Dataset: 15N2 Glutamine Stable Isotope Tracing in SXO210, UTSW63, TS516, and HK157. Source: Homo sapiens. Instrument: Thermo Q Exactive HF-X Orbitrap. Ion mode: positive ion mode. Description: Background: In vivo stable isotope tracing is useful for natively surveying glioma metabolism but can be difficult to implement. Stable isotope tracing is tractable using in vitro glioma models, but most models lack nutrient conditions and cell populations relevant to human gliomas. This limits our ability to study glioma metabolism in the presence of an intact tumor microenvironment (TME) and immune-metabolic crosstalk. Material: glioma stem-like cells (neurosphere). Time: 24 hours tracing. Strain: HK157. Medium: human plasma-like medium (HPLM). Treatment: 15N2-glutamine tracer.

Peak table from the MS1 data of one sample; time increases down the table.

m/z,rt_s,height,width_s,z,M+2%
126.970,778,2.4e5,26,-,-
250.024,778,1.5e5,35,-,-
107.085,778,2.7e4,40,-,-
156.990,778,2.6e4,8,-,-
160.096,778,2.6e4,14,-,-
140.985,779,1.7e5,36,-,-
158.012,779,3.6e4,28,-,-
202.068,779,3.4e4,43,-,-
432.886,779,2.9e4,58,-,-
193.133,779,2.9e4,30,-,-
169.133,779,2.8e4,9,-,-
134.936,779,2.5e4,14,-,-
80.954,779,2.0e4,23,-,-
314.917,781,1.2e5,144,-,-
191.076,781,4.7e4,19,-,-
292.935,781,4.1e4,27,-,-
222.984,781,3.0e4,13,-,-
153.981,781,2.7e4,26,-,-
438.883,781,2.5e4,8,-,-
122.088,781,2.3e4,12,-,-
254.979,782,9.3e4,34,-,-
296.102,782,3.2e4,110,-,-
112.112,782,3.0e4,108,-,-
232.997,783,2.9e4,23,-,-
188.907,783,2.8e4,19,-,-
112.075,783,2.7e4,25,-,-
370.121,783,2.6e4,51,-,-
276.977,783,2.1e4,15,-,-
303.902,783,2.1e4,6,-,-
136.061,784,1.7e5,40,-,-
205.047,784,1.1e5,41,-,-
90.074,784,4.8e4,12,-,-
195.122,784,3.6e4,28,-,-
110.060,784,2.9e4,54,-,-
237.992,784,2.8e4,15,-,-
157.097,784,2.7e4,29,-,-
241.091,784,2.6e4,8,-,-
786.781,784,2.2e4,15,-,-
378.873,784,2.1e4,19,-,-
158.081,784,2.1e4,8,-,-
122.057,785,5.3e4,32,-,-
172.115,785,2.4e4,8,-,-
373.954,785,2.4e4,33,-,-
110.071,785,2.3e4,14,-,-
84.064,785,2.0e4,22,-,-
122.107,786,5.5e4,11,-,-
120.065,786,2.7e4,29,-,-
122.106,788,7.3e4,43,-,-
588.881,788,2.1e4,14,-,-
252.048,789,3.5e4,11,-,-
315.066,789,2.6e4,23,-,-
85.076,789,2.0e4,21,-,-
274.943,790,3.4e4,13,-,-
118.064,790,2.9e4,14,-,-
85.028,790,2.1e4,8,-,-
440.836,790,2.0e4,9,-,-
132.084,791,3.1e4,8,-,-
85.051,791,2.8e4,11,-,-
354.909,792,2.0e4,11,-,-
318.933,794,2.8e4,12,-,-
281.050,795,2.7e4,8,-,-
512.842,796,3.4e4,15,-,-
147.076,796,2.7e4,19,-,-
151.115,796,2.6e4,14,-,-
178.035,796,2.1e4,22,-,-
391.910,797,1.2e5,159,-,-
101.071,797,6.3e4,85,-,-
137.071,797,3.3e4,40,-,-
166.086,797,3.0e4,43,-,-
353.933,797,2.0e4,6,-,-
398.849,798,2.8e4,84,-,-
98.919,798,2.3e4,15,-,-
115.094,798,2.0e4,15,-,-
312.899,799,5.8e4,43,-,-
143.106,799,2.8e4,8,-,-
112.075,799,2.6e4,7,-,-
82.945,799,2.3e4,15,-,-
273.959,799,2.2e4,9,-,-
122.096,801,3.5e4,62,-,-
390.981,801,2.9e4,25,-,-
328.159,801,2.5e4,18,-,-
159.112,801,2.5e4,42,-,-
237.992,801,2.0e4,7,-,-
195.087,801,2.0e4,32,-,-
143.039,802,9.0e4,101,-,-
77.071,802,4.4e4,85,-,-
269.099,802,3.4e4,15,-,-
315.066,802,2.6e4,7,-,-
319.930,802,2.4e4,13,-,-
75.056,803,5.6e4,14,-,-
144.065,803,5.1e4,11,-,-
90.074,803,4.7e4,19,-,-
480.851,803,2.8e4,23,-,-
312.943,803,2.7e4,18,-,-
121.101,803,2.2e4,13,-,-
209.012,803,2.0e4,21,-,-
280.982,804,1.4e5,145,-,-
317.987,804,8.2e4,36,-,-
122.079,804,5.0e4,13,-,-
477.872,804,4.0e4,33,-,-
331.943,804,3.4e4,18,-,-
438.882,804,3.1e4,28,-,-
276.195,804,2.9e4,23,-,-
432.886,804,2.5e4,8,-,-
354.909,804,2.2e4,12,-,-
224.839,805,7.8e4,30,-,-
162.075,805,5.1e4,13,-,-
213.159,805,3.9e4,28,-,-
313.112,805,3.2e4,12,-,-
270.953,805,2.3e4,11,-,-
455.813,805,2.0e4,5,-,-
392.910,805,2.0e4,22,-,-
355.069,806,9.0e4,115,-,-
150.026,806,3.4e4,36,-,-
207.158,806,3.4e4,90,-,-
160.096,806,3.2e4,18,-,-
122.088,806,2.9e4,15,-,-
395.943,806,2.6e4,18,-,-
122.073,806,2.4e4,32,-,-
158.092,808,8.5e4,25,-,-
453.879,808,5.6e4,99,-,-
370.981,808,5.6e4,49,-,-
237.115,808,5.0e4,27,-,-
197.100,808,4.7e4,27,-,-
802.755,808,4.2e4,56,-,-
388.991,808,3.9e4,43,-,-
89.107,808,3.9e4,83,-,-
175.112,808,3.5e4,9,-,-
336.943,808,3.3e4,35,-,-
786.782,808,2.8e4,37,-,-
158.081,808,2.3e4,23,-,-
178.035,808,2.3e4,8,-,-
356.891,808,2.2e4,9,-,-
172.116,808,2.2e4,8,-,-
299.923,808,2.2e4,7,-,-
317.004,808,2.1e4,27,-,-
175.114,809,8.1e4,12,-,-
358.959,809,7.9e4,122,-,-
138.066,809,2.6e4,12,-,-
124.058,809,2.4e4,20,-,-
140.001,810,6.8e4,87,-,-
473.899,810,2.4e4,8,-,-
404.175,810,2.2e4,7,-,-
104.107,811,7.4e4,4,-,-
360.863,811,3.9e4,33,-,-
157.097,811,2.3e4,16,-,-
300.961,811,2.2e4,12,-,-
91.054,812,2.0e5,207,-,-
225.042,812,9.7e4,85,-,-
376.970,812,6.0e4,29,-,-
126.055,812,5.2e4,32,-,-
376.899,812,5.1e4,41,-,-
339.969,812,4.4e4,61,-,-
105.042,812,3.4e4,54,-,-
378.873,812,3.2e4,20,-,-
373.944,812,2.8e4,32,-,-
186.081,812,2.8e4,99,-,-
180.903,812,2.7e4,21,-,-
356.068,812,2.6e4,37,-,-
200.967,812,2.5e4,14,-,-
144.982,812,2.3e4,8,-,-
130.097,813,9.7e4,26,-,-
175.114,813,5.8e4,16,-,-
206.066,813,3.0e4,35,-,-
164.929,813,3.0e4,63,-,-
239.105,813,2.1e4,18,-,-
175.123,815,1.0e5,21,-,-
176.115,815,7.8e4,20,-,-
185.050,815,6.2e4,30,-,-
113.070,815,5.6e4,7,-,-
394.874,815,4.1e4,67,-,-
690.794,815,3.6e4,41,-,-
98.060,815,3.5e4,16,-,-
299.942,815,3.5e4,95,-,-
169.133,815,3.1e4,69,-,-
263.081,815,2.9e4,13,-,-
175.105,815,2.8e4,21,-,-
388.225,815,2.5e4,7,-,-
178.985,815,2.2e4,34,-,-
376.837,816,4.3e4,65,-,-
177.123,816,4.1e4,14,-,-
194.102,816,3.6e4,40,-,-
274.943,816,2.5e4,13,-,-
222.087,816,2.4e4,12,-,-
454.867,816,2.4e4,37,-,-
275.923,816,2.2e4,14,-,-
262.887,817,4.7e4,11,-,-
334.910,817,3.4e4,78,-,-
542.813,817,3.0e4,75,-,-
449.111,817,2.5e4,30,-,-
139.050,817,2.4e4,36,-,-
318.933,817,2.2e4,11,-,-
187.037,818,1.8e5,95,-,-
257.932,818,9.8e4,12,-,-
175.162,818,7.0e4,25,-,-
375.902,818,6.6e4,97,-,-
95.085,818,6.5e4,115,-,-
405.198,818,4.6e4,63,-,-
341.017,818,4.4e4,64,-,-
190.071,818,4.1e4,32,-,-
300.859,818,2.4e4,72,-,-
263.027,818,2.1e4,8,-,-
172.096,818,2.0e4,6,-,-
224.839,819,7.7e4,19,-,-
97.039,819,7.1e4,55,-,-
383.216,819,3.8e4,20,-,-
409.920,820,1.1e5,99,-,-
438.839,820,9.6e4,82,-,-
190.107,820,8.0e4,137,-,-
338.907,820,4.4e4,98,-,-
352.936,820,3.9e4,97,-,-
240.995,820,3.4e4,63,-,-
818.728,820,2.8e4,20,-,-
342.854,820,2.2e4,12,-,-
284.869,820,2.0e4,11,-,-
175.123,822,7.7e4,12,-,-
448.115,822,7.1e4,74,-,-
193.133,822,3.6e4,16,-,-
421.906,822,2.0e4,7,-,-
335.944,823,2.0e5,139,-,-
256.983,823,8.0e4,42,-,-
392.873,823,6.0e4,15,-,-
164.091,823,3.3e4,50,-,-
223.997,823,2.8e4,11,-,-
175.132,823,2.7e4,5,-,-
223.001,823,2.2e4,30,-,-
281.966,824,1.6e5,138,-,-
357.980,824,6.0e4,97,-,-
376.935,824,5.9e4,12,-,-
96.044,824,5.4e4,51,-,-
226.179,824,5.2e4,28,-,-
168.945,824,3.5e4,51,-,-
476.795,824,3.2e4,48,-,-
419.314,824,3.1e4,40,-,-
200.102,824,2.5e4,8,-,-
313.113,824,2.5e4,15,-,-
299.923,824,2.4e4,15,-,-
330.072,824,2.1e4,25,-,-
316.954,825,4.3e4,8,-,-
262.976,825,4.3e4,92,-,-
418.891,825,4.2e4,51,-,-
132.084,825,2.8e4,27,-,-
315.969,826,8.9e4,71,-,-
160.096,826,2.8e4,28,-,-
122.073,826,2.5e4,34,-,-
201.071,826,2.1e4,15,-,-
328.160,826,2.1e4,6,-,-
139.987,826,2.0e4,35,-,-
136.061,827,2.0e5,33,-,-
298.993,827,1.3e5,113,-,-
293.003,827,7.9e4,103,-,-
357.926,827,5.8e4,72,-,-
297.959,827,5.8e4,91,-,-
175.124,827,5.7e4,8,-,-
172.152,827,4.7e4,23,-,-
197.016,827,4.2e4,51,-,-
245.070,827,3.6e4,49,-,-
276.907,827,3.1e4,7,-,-
186.082,827,2.7e4,8,-,-
134.117,827,2.4e4,8,-,-
432.886,827,2.3e4,33,-,-
280.003,827,2.1e4,18,-,-
85.028,827,2.0e4,29,-,-
340.949,829,8.5e4,163,-,-
572.826,829,6.5e4,46,-,-
224.840,829,6.2e4,9,-,-
90.074,829,5.4e4,20,-,-
158.154,829,5.1e4,8,-,-
394.946,829,4.3e4,32,-,-
422.863,829,2.8e4,20,-,-
89.086,829,2.4e4,33,-,-
277.974,829,2.2e4,7,-,-
337.933,829,2.2e4,20,-,-
510.821,829,2.0e4,16,-,-
556.853,830,5.9e4,51,-,-
390.981,830,3.1e4,25,-,-
294.917,830,3.0e4,23,-,-
157.097,830,2.2e4,9,-,-
111.044,830,2.1e4,12,-,-
115.086,830,2.0e4,16,-,-
222.083,831,6.4e4,16,-,-
353.933,831,2.2e4,30,-,-
161.050,832,1.3e5,89,-,-
111.055,832,1.1e5,48,-,-
293.987,832,9.6e4,75,-,-
368.894,832,6.0e4,139,-,-
144.982,832,3.0e4,26,-,-
225.060,832,2.8e4,15,-,-
393.908,832,2.7e4,9,-,-
438.883,832,2.7e4,25,-,-
223.003,832,2.6e4,12,-,-
82.026,832,2.4e4,32,-,-
460.821,832,2.4e4,27,-,-
183.061,833,6.1e4,83,-,-
588.799,833,3.9e4,49,-,-
294.876,833,3.8e4,25,-,-
112.895,833,3.7e4,18,-,-
206.066,833,3.0e4,41,-,-
178.986,833,2.9e4,9,-,-
312.943,833,2.8e4,26,-,-
372.070,833,2.8e4,9,-,-
80.954,833,2.7e4,13,-,-
334.960,834,7.9e4,144,-,-
484.827,834,7.2e4,8,-,-
122.096,834,4.1e4,26,-,-
224.062,834,3.5e4,16,-,-
449.112,834,2.1e4,12,-,-
373.944,834,2.1e4,15,-,-
393.946,836,2.3e5,135,-,-
146.081,836,5.7e4,49,-,-
668.814,836,3.8e4,39,-,-
786.782,836,3.6e4,13,-,-
352.970,836,3.5e4,102,-,-
252.048,836,3.2e4,14,-,-
454.856,836,2.7e4,63,-,-
337.940,836,2.5e4,63,-,-
170.117,836,2.1e4,9,-,-
203.052,837,1.5e5,47,-,-
100.075,837,6.3e4,249,-,-
456.810,837,3.5e4,34,-,-
149.059,837,2.9e4,15,-,-
85.051,837,2.2e4,12,-,-
674.761,837,2.1e4,15,-,-
233.967,838,4.3e4,15,-,-
517.863,838,3.3e4,26,-,-
281.050,838,3.0e4,36,-,-
107.085,838,2.7e4,64,-,-
178.035,838,2.3e4,28,-,-
373.954,838,2.2e4,28,-,-
138.057,839,6.9e4,8,-,-
89.107,839,3.8e4,27,-,-
216.011,840,8.4e4,40,-,-
120.047,840,5.4e4,27,-,-
120.023,840,2.9e4,23,-,-
120.065,840,2.9e4,36,-,-
160.060,840,2.3e4,12,-,-
122.056,841,6.2e4,51,-,-
495.882,841,5.4e4,33,-,-
150.026,841,3.9e4,18,-,-
185.988,841,2.8e4,22,-,-
317.933,843,1.5e5,142,-,-
454.813,843,1.3e5,90,-,-
431.083,843,1.1e5,117,-,-
406.850,843,7.8e4,94,-,-
496.867,843,7.5e4,50,-,-
470.850,843,5.4e4,74,-,-
461.899,843,5.1e4,44,-,-
382.875,843,3.9e4,20,-,-
112.075,843,2.9e4,19,-,-
263.081,843,2.9e4,37,-,-
420.830,843,2.9e4,9,-,-
200.968,843,2.4e4,7,-,-
250.037,843,2.4e4,12,-,-
134.117,843,2.3e4,14,-,-
147.076,843,2.2e4,13,-,-
112.086,844,1.2e5,372,-,-
299.977,844,1.0e5,127,-,-
100.039,844,5.6e4,19,-,-
251.053,844,4.9e4,27,-,-
331.943,844,4.7e4,43,-,-
166.086,844,3.1e4,26,-,-
419.314,844,2.9e4,14,-,-
359.944,844,2.2e4,8,-,-
400.884,844,2.1e4,18,-,-
274.993,845,5.5e4,56,-,-
377.933,845,5.1e4,29,-,-
125.107,845,4.7e4,15,-,-
494.848,845,4.0e4,41,-,-
434.866,845,3.9e4,77,-,-
299.060,845,3.6e4,53,-,-
533.838,845,2.3e4,16,-,-
258.021,846,9.6e4,110,-,-
153.063,846,8.3e4,20,-,-
208.169,846,7.4e4,56,-,-
469.852,846,5.2e4,30,-,-
421.172,846,5.0e4,11,-,-
826.715,846,4.6e4,7,-,-
219.026,846,4.3e4,32,-,-
281.037,846,4.3e4,68,-,-
179.990,846,4.1e4,36,-,-
542.814,846,3.6e4,11,-,-
676.798,846,3.0e4,41,-,-
158.922,846,3.0e4,27,-,-
273.959,846,2.9e4,7,-,-
239.138,846,2.3e4,20,-,-
436.895,846,2.0e4,19,-,-
510.837,846,2.0e4,14,-,-
198.000,847,2.4e5,116,-,-
385.152,847,9.9e4,101,-,-
378.899,847,8.2e4,150,-,-
316.949,847,6.2e4,79,-,-
412.887,847,4.1e4,20,-,-
193.133,847,3.4e4,28,-,-
202.068,847,3.4e4,55,-,-
252.049,847,3.0e4,21,-,-
510.822,847,2.8e4,25,-,-
105.074,847,2.4e4,20,-,-
197.053,847,2.2e4,37,-,-
449.112,847,2.1e4,9,-,-
171.137,847,2.0e4,15,-,-
